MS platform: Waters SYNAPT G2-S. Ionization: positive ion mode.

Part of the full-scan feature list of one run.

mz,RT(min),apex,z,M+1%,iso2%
138.9854,0.30,2.6e2,-,-,-
340.8362,0.38,1.5e2,-,-,-
385.8380,0.57,5.8e2,-,-,-
275.8910,0.63,1.3e3,-,-,-
220.9339,0.63,1.1e3,-,-,-
280.0921,0.71,1.9e3,-,-,-
365.1050,0.77,3.3e3,-,-,-
332.0390,0.77,2.4e3,-,-,-
130.0506,0.77,1.2e3,-,-,-
148.0044,0.77,7.1e2,-,-,-
154.0498,0.85,1.2e3,-,-,-
174.1277,0.85,7.8e2,-,-,-
135.0031,0.90,2.6e3,-,-,-
176.0661,0.90,2.3e3,-,-,-
218.1375,0.90,6.5e2,-,-,-
187.1293,0.90,4.5e2,-,-,-
280.0974,0.90,3.0e2,-,-,-
233.9823,0.98,3.0e3,-,-,-
154.9671,0.98,1.9e3,-,-,-
157.9664,0.98,1.1e3,-,-,-
110.9760,0.98,9.7e2,-,-,-
171.1497,0.98,9.0e2,-,-,-
143.9509,0.98,8.9e2,-,-,-
203.9725,0.98,6.3e2,-,-,-
148.9331,0.98,6.2e2,-,-,-
254.9937,0.98,6.1e2,-,-,-
216.9541,0.98,5.7e2,-,-,-
161.9611,0.98,5.4e2,-,-,-
115.9569,0.98,5.4e2,-,-,-
219.0173,0.98,5.1e2,-,-,-
349.8985,0.98,5.0e2,-,-,-
270.9649,0.98,4.7e2,-,-,-
186.9681,0.98,3.5e2,-,-,-
180.9826,0.98,3.3e2,-,-,-
173.0124,0.98,3.1e2,-,-,-
215.9716,1.04,3.3e3,1,14,-
173.0791,1.04,2.4e3,-,-,-
142.0654,1.04,2.4e3,-,-,-
113.9404,1.04,2.0e3,-,-,-
173.9615,1.04,1.3e3,-,-,-
117.0577,1.04,1.3e3,-,-,-
158.9969,1.04,1.2e3,-,-,-
128.9861,1.04,1.2e3,-,-,-
197.9608,1.04,1.1e3,-,-,-
265.0243,1.04,8.6e2,-,-,-
126.9476,1.04,8.5e2,-,-,-
167.9753,1.04,7.3e2,-,-,-
393.2095,1.04,6.9e2,-,-,-
169.9659,1.04,6.3e2,-,-,-
205.0022,1.04,6.1e2,-,-,-
114.9478,1.04,6.0e2,-,-,-
144.9815,1.04,4.3e2,-,-,-
189.0082,1.04,4.1e2,-,-,-
185.8842,1.04,3.7e2,-,-,-
161.0279,1.04,3.7e2,-,-,-
143.0009,1.04,3.3e2,-,-,-
170.0345,1.04,2.8e2,-,-,-
189.0436,1.10,3.0e3,-,-,-
131.9303,1.10,2.9e3,-,-,-
133.9281,1.10,1.5e3,-,-,-
225.1101,1.10,1.3e3,-,-,-
195.0365,1.10,1.1e3,-,-,-
246.1702,1.10,7.8e2,-,-,-
213.0740,1.10,5.0e2,-,-,-
141.9720,1.10,2.6e2,-,-,-
291.8643,1.10,2.0e2,-,-,-
111.9848,1.18,2.4e3,-,-,-
130.9793,1.18,1.7e3,-,-,-
100.9324,1.18,1.2e3,-,-,-
156.0107,1.18,1.1e3,-,-,-
156.0239,1.18,1.0e3,-,-,-
174.9915,1.18,8.1e2,-,-,-
218.8678,1.18,7.6e2,-,-,-
139.0082,1.18,5.9e2,-,-,-
112.9894,1.18,5.4e2,-,-,-
211.9426,1.18,4.3e2,-,-,-
193.1315,1.18,4.1e2,-,-,-
153.0081,1.18,3.2e2,-,-,-
317.9351,1.18,2.3e2,-,-,-
113.9768,1.24,2.0e3,-,-,-
116.9745,1.24,9.8e2,-,-,-
208.9565,1.24,9.4e2,-,-,-
139.9633,1.24,7.7e2,-,-,-
112.9689,1.24,6.7e2,-,-,-
168.9254,1.24,6.3e2,-,-,-
118.9432,1.24,6.3e2,-,-,-
100.9914,1.24,3.9e2,-,-,-
142.9798,1.24,3.4e2,-,-,-
185.8893,1.24,2.7e2,-,-,-
110.0091,1.24,2.5e2,-,-,-
312.0683,1.24,2.1e2,-,-,-
174.0341,1.31,3.1e3,1,9,-
253.9914,1.31,9.6e2,-,-,-
279.8646,1.31,8.6e2,-,-,-
251.9089,1.31,6.8e2,-,-,-
288.9406,1.31,6.6e2,-,-,-
125.9861,1.31,6.4e2,-,-,-
189.9460,1.31,5.8e2,-,-,-
192.9389,1.31,5.4e2,-,-,-
252.0111,1.31,4.8e2,-,-,-
